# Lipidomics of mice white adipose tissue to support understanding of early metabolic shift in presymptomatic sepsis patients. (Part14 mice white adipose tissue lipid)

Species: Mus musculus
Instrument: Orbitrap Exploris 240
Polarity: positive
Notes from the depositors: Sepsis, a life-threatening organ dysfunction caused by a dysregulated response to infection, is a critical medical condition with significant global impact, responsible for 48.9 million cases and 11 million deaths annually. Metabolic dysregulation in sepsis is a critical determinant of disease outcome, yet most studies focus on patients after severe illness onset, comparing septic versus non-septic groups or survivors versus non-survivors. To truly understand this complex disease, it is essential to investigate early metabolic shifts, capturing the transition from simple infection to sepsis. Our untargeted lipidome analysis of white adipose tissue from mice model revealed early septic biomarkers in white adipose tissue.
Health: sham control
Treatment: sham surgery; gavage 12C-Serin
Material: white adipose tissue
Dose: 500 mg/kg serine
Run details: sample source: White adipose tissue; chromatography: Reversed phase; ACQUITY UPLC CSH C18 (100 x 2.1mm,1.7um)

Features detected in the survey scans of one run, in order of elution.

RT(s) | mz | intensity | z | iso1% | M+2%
663 | 876.265 | 1.5e5 | - | - | -
664 | 648.556 | 6.9e5 | - | - | -
664 | 721.596 | 2.5e5 | - | - | -
664 | 1105.171 | 1.9e5 | - | - | -
664 | 753.563 | 1.7e5 | - | - | -
664 | 730.484 | 1.7e5 | - | - | -
664 | 239.103 | 1.6e5 | - | - | -
664 | 710.396 | 1.6e5 | - | - | -
664 | 703.473 | 1.6e5 | - | - | -
665 | 766.536 | 3.0e5 | - | - | -
665 | 615.487 | 1.7e5 | - | - | -
665 | 679.551 | 1.6e5 | - | - | -
665 | 706.578 | 3.0e5 | - | - | -
665 | 1049.203 | 2.3e5 | - | - | -
665 | 1104.262 | 2.3e5 | 1 | 49 | -
665 | 564.359 | 1.7e5 | - | - | -
665 | 350.254 | 1.6e5 | - | - | -
666 | 222.112 | 2.7e5 | - | - | -
666 | 818.279 | 1.5e5 | - | - | -
667 | 812.616 | 1.0e6 | 1 | 58 | 17
667 | 1161.234 | 1.6e5 | - | - | -
667 | 656.400 | 1.4e5 | - | - | -
668 | 878.246 | 3.3e5 | 1 | 68 | 66
668 | 774.601 | 2.1e5 | - | - | -
670 | 752.560 | 2.8e5 | - | - | -
670 | 701.408 | 1.5e5 | - | - | -
672 | 776.559 | 3.1e5 | 1 | 53 | -
673 | 670.188 | 6.1e5 | 1 | 60 | 49
673 | 673.186 | 1.3e5 | 1 | 45 | -
675 | 774.253 | 4.3e5 | 1 | 73 | 54
675 | 1072.234 | 2.6e5 | - | - | -
675 | 770.569 | 1.8e5 | - | - | -
675 | 1075.233 | 1.7e5 | - | - | -
677 | 1048.201 | 4.4e5 | - | - | -
677 | 968.205 | 3.6e5 | 1 | 97 | 81
677 | 1074.234 | 2.3e5 | - | - | -
679 | 1044.203 | 1.2e6 | 1 | 96 | 100
679 | 1100.266 | 4.6e5 | 1 | 103 | 101
679 | 1073.236 | 2.4e5 | - | - | -
683 | 776.233 | 1.4e5 | - | - | -
